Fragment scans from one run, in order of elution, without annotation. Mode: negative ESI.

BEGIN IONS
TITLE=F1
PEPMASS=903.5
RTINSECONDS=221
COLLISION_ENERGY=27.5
885.5 999
886.5 460
754.4 427
619.3 409
505.2 366
732.4 268
562.3 265
789.5 234
641.4 202
585.4 158
755.4 148
470.2 145
506.3 128
340.2 127
454.4 125
567.4 119
357.3 119
733.4 115
END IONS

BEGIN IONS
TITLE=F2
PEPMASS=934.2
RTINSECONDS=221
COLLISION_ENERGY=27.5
710.2 999
681.6 239
711.1 204
924.7 188
758.6 87
833.5 70
674.6 68
591.3 67
767.4 62
915.9 60
701.1 49
646.2 47
709.0 45
END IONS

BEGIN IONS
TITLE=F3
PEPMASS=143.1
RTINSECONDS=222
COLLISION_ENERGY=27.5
143.0 999
125.0 15
99.1 7
END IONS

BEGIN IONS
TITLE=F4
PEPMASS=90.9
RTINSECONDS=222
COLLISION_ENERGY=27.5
90.9 999
71.0 78
59.0 44
89.0 24
END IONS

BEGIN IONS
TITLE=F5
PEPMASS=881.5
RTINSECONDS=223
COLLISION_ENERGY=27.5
848.1 999
821.9 592
826.3 315
792.9 280
848.8 114
843.4 106
827.1 104
766.6 40
END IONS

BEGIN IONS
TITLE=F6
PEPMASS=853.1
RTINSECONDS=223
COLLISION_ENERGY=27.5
819.7 999
797.8 296
815.1 285
775.7 242
708.6 146
816.0 118
810.9 89
793.5 83
766.4 82
764.3 78
798.7 63
839.4 60
700.1 43
END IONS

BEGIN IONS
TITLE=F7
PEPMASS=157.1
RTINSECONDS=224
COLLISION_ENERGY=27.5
157.1 999
113.0 66
139.0 44
129.0 17
155.1 10
130.2 10
111.1 9
124.9 7
71.1 7
127.9 6
END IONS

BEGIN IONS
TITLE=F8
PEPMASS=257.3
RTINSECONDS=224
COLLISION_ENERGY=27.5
239.1 999
195.1 554
240.2 135
196.1 80
END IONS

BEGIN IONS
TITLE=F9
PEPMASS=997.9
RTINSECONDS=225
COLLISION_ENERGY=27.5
774.1 999
745.5 332
765.1 164
775.0 140
988.7 125
898.0 120
831.7 116
719.3 109
979.8 95
822.7 87
738.4 77
746.4 69
720.5 63
710.2 54
823.6 52
END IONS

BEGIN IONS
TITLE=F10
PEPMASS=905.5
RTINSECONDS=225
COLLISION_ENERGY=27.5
681.6 999
709.8 948
710.5 711
646.1 298
896.2 224
682.4 212
805.3 175
674.4 166
591.4 152
794.8 106
675.3 94
759.4 91
874.0 81
711.4 76
683.0 69
768.5 67
672.6 66
881.5 66
END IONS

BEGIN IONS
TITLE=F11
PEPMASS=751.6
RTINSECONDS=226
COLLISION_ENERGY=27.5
717.9 999
735.8 626
706.9 539
713.7 297
695.9 259
516.9 244
739.8 198
736.4 197
731.3 196
707.9 173
696.9 150
737.5 129
718.8 101
660.4 76
709.3 70
732.9 62
674.3 55
740.5 50
END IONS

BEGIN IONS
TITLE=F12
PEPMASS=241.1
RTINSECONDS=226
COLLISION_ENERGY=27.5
198.0 999
199.1 131
END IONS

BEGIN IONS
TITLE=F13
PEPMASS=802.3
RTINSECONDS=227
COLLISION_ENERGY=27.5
768.7 999
757.8 747
775.5 452
786.9 325
769.3 288
764.1 225
787.5 172
791.2 146
779.8 143
786.2 137
708.5 130
766.6 113
764.8 82
776.4 54
753.6 53
758.7 53
709.7 48
770.4 47
END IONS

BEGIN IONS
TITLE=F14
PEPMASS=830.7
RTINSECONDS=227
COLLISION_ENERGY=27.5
815.3 999
786.4 769
797.1 519
797.8 444
782.0 103
819.9 85
775.5 84
787.1 67
792.7 53
810.8 45
END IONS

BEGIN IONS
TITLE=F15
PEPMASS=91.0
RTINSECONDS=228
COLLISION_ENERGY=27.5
90.9 999
70.9 48
58.9 41
88.8 35
END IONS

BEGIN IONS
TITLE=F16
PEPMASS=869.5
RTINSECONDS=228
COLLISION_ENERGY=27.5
738.4 999
739.4 398
618.5 40
END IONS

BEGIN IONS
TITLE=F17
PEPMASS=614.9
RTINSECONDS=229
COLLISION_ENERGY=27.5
581.7 999
599.2 444
603.9 123
423.4 94
600.0 72
577.1 69
570.1 51
594.9 49
570.8 43
END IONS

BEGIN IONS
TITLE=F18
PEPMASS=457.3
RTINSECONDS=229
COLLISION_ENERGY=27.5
345.1 999
377.2 868
375.1 587
343.2 248
346.1 234
376.4 210
313.3 192
378.3 176
311.3 57
END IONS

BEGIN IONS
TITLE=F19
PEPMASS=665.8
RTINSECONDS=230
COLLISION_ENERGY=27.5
632.4 999
651.9 83
652.6 80
627.9 62
633.3 47
END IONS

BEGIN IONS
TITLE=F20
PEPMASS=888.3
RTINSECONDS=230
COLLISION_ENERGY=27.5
843.5 999
825.7 495
875.8 471
870.1 428
865.9 208
487.3 172
837.4 148
869.4 148
844.5 132
833.6 96
800.9 93
876.7 74
826.7 73
866.8 62
871.8 59
834.6 59
496.4 57
827.9 57
END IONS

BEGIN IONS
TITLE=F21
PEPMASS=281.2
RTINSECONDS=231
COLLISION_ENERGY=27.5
224.0 999
225.1 110
END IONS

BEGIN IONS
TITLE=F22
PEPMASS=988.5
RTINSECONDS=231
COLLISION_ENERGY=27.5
792.7 999
764.2 856
728.7 341
876.2 282
757.2 255
793.6 215
978.7 197
877.1 184
887.8 179
850.5 177
791.6 177
756.2 131
765.4 124
888.6 79
965.8 77
970.1 69
841.3 69
842.2 66
END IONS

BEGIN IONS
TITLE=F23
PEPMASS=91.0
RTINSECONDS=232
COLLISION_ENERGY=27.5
91.0 999
70.9 65
58.9 53
89.0 31
END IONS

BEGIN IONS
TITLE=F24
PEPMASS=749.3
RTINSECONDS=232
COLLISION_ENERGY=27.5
663.1 999
421.8 106
654.5 91
736.8 90
715.2 81
648.1 69
689.3 66
716.3 53
442.0 49
END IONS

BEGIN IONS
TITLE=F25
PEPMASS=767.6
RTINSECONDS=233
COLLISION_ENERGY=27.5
677.7 999
744.4 642
749.5 556
751.4 524
723.4 462
494.5 403
704.3 333
678.5 330
758.3 276
530.0 267
281.3 261
722.5 249
590.1 201
524.6 166
636.4 156
638.4 151
695.2 144
617.1 132
END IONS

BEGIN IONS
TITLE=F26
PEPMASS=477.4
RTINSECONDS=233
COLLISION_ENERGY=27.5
391.3 999
415.3 763
459.4 594
392.3 215
416.3 199
460.3 135
END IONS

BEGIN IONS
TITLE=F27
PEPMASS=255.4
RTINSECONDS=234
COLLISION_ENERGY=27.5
237.0 999
255.3 284
211.1 261
127.0 196
193.1 176
123.0 166
228.2 134
208.7 123
141.1 111
155.0 109
130.7 108
225.3 105
195.2 98
97.0 94
194.2 88
212.0 82
180.2 80
111.3 79
END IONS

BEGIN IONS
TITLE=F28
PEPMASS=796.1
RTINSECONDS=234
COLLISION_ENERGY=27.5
755.8 999
786.0 583
756.6 438
780.3 422
765.3 388
781.5 388
775.3 363
766.0 230
779.7 215
776.0 169
771.1 153
726.8 144
741.8 142
774.1 130
783.6 127
759.3 126
715.0 122
741.0 105
END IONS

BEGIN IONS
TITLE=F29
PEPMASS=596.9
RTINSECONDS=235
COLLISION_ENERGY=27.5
585.8 999
578.4 182
584.8 175
581.4 106
423.4 95
580.4 71
563.5 58
573.9 51
577.2 46
579.1 41
END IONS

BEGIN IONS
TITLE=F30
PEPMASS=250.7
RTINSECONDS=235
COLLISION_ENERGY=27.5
96.8 999
207.1 209
78.9 181
206.3 181
179.0 73
233.0 69
188.9 62
END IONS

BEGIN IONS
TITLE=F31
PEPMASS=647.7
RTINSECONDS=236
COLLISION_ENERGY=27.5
635.7 999
614.3 309
631.2 291
628.3 255
606.7 205
635.0 97
609.8 90
633.9 83
636.5 82
602.3 77
629.4 65
599.7 48
611.4 45
607.6 43
618.1 42
END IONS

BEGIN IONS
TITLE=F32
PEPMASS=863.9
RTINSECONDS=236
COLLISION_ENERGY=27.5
847.8 999
853.8 497
841.8 386
837.9 308
843.5 223
809.4 169
819.4 125
848.6 123
803.4 120
844.4 112
799.4 90
764.1 73
768.0 61
851.7 61
813.5 44
845.7 42
832.8 41
846.6 41
END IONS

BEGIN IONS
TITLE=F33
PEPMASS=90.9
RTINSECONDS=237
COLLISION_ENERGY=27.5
91.0 999
70.9 98
59.1 31
88.9 31
END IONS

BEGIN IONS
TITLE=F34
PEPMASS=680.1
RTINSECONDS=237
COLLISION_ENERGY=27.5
669.2 999
661.8 136
END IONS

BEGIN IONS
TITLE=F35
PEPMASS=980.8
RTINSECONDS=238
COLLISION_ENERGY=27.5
757.1 999
786.1 795
785.5 654
721.7 322
880.7 296
757.9 293
784.7 204
750.1 181
843.1 156
742.4 138
834.2 136
949.9 111
963.6 102
776.8 101
971.7 76
743.2 74
962.7 74
881.8 72
END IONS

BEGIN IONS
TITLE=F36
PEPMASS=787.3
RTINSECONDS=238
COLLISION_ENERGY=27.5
771.6 999
764.2 679
769.2 547
768.4 375
775.1 350
765.0 314
767.6 301
776.0 301
772.4 277
742.7 226
749.2 177
727.4 88
756.7 88
759.9 87
761.7 85
761.0 79
776.8 75
731.1 66
END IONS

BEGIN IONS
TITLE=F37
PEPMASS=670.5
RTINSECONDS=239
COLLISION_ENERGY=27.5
654.7 999
643.5 705
637.5 614
657.1 537
658.3 516
660.6 376
631.1 298
633.9 279
609.8 258
651.4 216
639.3 202
655.5 199
640.0 184
366.3 181
482.5 161
581.4 143
628.4 132
661.8 102
END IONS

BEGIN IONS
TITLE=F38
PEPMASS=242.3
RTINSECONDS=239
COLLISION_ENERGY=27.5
225.2 999
181.1 637
226.1 128
182.1 83
224.3 56
197.1 47
END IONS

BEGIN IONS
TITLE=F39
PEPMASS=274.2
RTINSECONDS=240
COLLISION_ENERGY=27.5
230.2 999
231.2 147
200.0 59
END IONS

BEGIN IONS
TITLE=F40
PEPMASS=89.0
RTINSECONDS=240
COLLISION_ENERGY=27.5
89.0 999
59.0 5
END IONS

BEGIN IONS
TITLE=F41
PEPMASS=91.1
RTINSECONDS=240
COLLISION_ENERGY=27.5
91.0 999
58.9 77
70.9 62
88.9 26
END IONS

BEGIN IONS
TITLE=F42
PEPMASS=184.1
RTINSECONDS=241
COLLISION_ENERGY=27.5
139.0 999
88.9 555
165.0 491
141.1 319
167.1 234
140.3 232
123.0 152
109.1 135
153.1 124
85.0 117
155.2 113
134.2 87
87.0 82
133.0 81
72.8 76
166.0 73
69.0 72
83.2 69
END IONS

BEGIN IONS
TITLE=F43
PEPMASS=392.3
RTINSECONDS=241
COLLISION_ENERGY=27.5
317.2 999
318.2 202
374.2 201
END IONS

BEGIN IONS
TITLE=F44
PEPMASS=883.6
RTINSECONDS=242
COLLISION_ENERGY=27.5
752.4 999
753.5 375
632.4 46
673.4 43
END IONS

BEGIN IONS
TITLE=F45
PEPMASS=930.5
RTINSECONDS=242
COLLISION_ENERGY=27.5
886.0 999
889.7 447
886.7 431
918.5 369
912.9 256
912.2 240
908.3 223
880.2 210
890.7 198
487.6 180
914.3 145
843.6 101
887.4 96
472.3 82
496.3 79
915.4 74
838.0 71
875.9 68
END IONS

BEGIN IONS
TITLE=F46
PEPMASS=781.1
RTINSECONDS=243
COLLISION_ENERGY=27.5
662.7 999
663.3 435
664.0 318
762.1 200
648.2 160
756.5 153
487.3 145
422.3 123
715.9 118
653.9 114
733.3 114
766.3 112
764.8 110
509.0 104
721.5 104
553.5 103
763.8 102
736.2 91
END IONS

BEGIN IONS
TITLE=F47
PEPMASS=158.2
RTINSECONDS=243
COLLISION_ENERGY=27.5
158.4 999
111.1 1
71.0 1
125.0 1
99.1 1
95.1 1
115.1 1
97.0 1
112.0 1
126.8 1
117.0 1
END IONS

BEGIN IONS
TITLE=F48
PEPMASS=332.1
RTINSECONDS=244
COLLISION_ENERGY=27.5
245.1 999
211.0 149
167.2 42
END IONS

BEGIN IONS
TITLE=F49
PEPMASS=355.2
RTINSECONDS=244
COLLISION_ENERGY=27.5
311.1 999
237.1 270
193.1 42
END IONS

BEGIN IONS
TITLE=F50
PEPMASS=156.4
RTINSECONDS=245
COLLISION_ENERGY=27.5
156.2 999
137.1 11
END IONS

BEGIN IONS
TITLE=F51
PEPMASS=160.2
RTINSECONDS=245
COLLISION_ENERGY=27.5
159.1 999
160.2 150
END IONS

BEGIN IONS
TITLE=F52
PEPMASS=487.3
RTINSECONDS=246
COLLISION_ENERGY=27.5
469.3 999
470.4 355
443.3 251
468.6 208
167.0 109
425.1 79
429.2 63
387.0 59
433.2 52
444.4 47
368.2 46
324.3 43
369.3 43
402.4 42
END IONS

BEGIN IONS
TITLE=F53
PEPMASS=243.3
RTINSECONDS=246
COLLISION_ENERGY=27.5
79.0 999
END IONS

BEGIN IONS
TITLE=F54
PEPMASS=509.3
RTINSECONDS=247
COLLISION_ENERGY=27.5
491.2 999
389.3 368
492.3 290
390.4 101
473.3 101
END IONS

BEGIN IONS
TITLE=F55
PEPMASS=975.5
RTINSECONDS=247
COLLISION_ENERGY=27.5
487.3 999
567.2 413
END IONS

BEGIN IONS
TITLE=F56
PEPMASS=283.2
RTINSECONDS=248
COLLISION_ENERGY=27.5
221.3 999
265.2 346
222.2 47
END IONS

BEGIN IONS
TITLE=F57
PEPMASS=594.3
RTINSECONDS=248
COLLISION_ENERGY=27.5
576.3 999
496.3 553
514.3 348
577.3 278
497.4 157
515.4 116
END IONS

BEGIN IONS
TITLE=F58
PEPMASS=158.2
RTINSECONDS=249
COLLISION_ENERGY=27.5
158.2 999
112.1 28
139.0 17
113.0 14
141.1 6
END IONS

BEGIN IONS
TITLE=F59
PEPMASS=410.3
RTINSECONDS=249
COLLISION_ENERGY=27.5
392.2 999
281.2 853
127.9 172
393.3 156
282.2 128
366.3 125
305.2 59
367.3 45
365.0 42
END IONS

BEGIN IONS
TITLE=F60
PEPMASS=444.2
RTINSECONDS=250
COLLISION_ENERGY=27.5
426.1 999
315.3 625
400.3 624
146.0 397
128.0 351
314.4 303
427.3 238
271.4 184
401.4 129
316.1 124
354.3 106
399.7 74
414.6 46
382.2 45
END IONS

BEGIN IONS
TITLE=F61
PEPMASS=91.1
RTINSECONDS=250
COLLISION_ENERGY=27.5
91.0 999
71.0 57
59.0 45
89.0 38
END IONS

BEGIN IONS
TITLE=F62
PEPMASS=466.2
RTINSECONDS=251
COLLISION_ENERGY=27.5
448.2 999
167.9 934
299.1 632
422.2 458
449.3 133
421.4 120
379.2 115
300.1 83
447.1 82
404.0 79
423.3 78
361.2 78
337.0 61
267.3 55
402.7 52
149.9 48
378.2 46
END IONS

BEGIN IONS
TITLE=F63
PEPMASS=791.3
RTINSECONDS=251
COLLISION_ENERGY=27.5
766.9 999
776.6 456
766.1 44
END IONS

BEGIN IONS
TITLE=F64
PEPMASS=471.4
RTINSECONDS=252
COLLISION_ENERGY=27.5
396.3 999
453.3 551
409.4 539
427.3 484
352.4 475
397.2 362
356.3 311
428.4 138
454.4 125
353.4 123
410.4 123
357.3 88
426.7 87
414.2 83
339.3 68
378.3 53
277.2 47
END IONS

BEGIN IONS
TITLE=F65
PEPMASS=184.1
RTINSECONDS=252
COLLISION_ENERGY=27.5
139.1 999
89.0 752
164.9 640
141.0 603
167.0 261
68.9 230
108.9 140
140.0 123
165.9 113
125.0 104
120.8 93
101.0 90
57.2 86
112.1 75
110.0 67
97.0 64
156.3 61
122.9 61
END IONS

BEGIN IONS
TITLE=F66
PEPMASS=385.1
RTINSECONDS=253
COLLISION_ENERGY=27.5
305.1 999
306.1 232
END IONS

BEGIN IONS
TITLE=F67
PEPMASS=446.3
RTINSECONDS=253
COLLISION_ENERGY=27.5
428.3 999
402.3 511
273.2 247
127.9 246
429.3 226
317.1 140
403.4 119
146.1 77
401.1 61
END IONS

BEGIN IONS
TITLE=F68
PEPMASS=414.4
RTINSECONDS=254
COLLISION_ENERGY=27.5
396.3 999
339.3 747
352.4 684
370.3 384
397.3 304
340.4 175
321.2 132
353.3 125
357.3 118
371.3 98
277.4 95
322.3 52
355.2 48
338.2 48
END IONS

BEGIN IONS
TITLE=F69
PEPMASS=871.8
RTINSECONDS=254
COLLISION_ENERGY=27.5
855.7 999
851.8 795
861.5 706
862.1 480
788.2 441
856.6 403
771.9 394
846.2 316
782.0 301
849.8 244
791.9 237
852.6 231
845.5 214
798.0 214
850.9 180
828.1 168
772.6 166
733.9 119
END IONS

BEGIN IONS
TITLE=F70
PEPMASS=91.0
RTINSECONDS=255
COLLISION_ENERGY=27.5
91.0 999
71.0 69
59.0 64
89.0 23
END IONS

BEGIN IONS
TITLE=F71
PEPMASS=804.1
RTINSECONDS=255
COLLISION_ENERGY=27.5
789.5 999
793.9 899
783.3 730
779.2 691
788.1 621
763.5 532
773.1 461
735.1 383
773.8 314
780.2 299
784.4 192
759.5 164
767.8 129
790.5 120
724.9 106
749.9 79
777.6 76
769.5 73
END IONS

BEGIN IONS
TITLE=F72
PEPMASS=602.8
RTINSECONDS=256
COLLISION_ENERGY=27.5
591.9 999
END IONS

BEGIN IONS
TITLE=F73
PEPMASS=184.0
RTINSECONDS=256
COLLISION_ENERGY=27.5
139.0 999
165.1 940
89.0 541
139.9 272
100.9 204
152.9 163
113.0 91
108.9 81
162.0 81
165.8 68
156.1 61
144.0 46
124.8 46
110.8 45
116.2 45
END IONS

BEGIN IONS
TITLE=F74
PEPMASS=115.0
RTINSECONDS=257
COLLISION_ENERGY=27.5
115.0 999
71.0 93
96.9 17
END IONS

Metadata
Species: Rattus norvegicus
Acquired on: Thermo Q Exactive Orbitrap
Sample: method: negative mode, reversed phase C18-PFP; material: brain tissue; chromatography: Reversed phase; ACE Excel 2 C18-PFP (100 x 2.1mm, 2um)
Study: Cocaine administration and withdrawal
Accession: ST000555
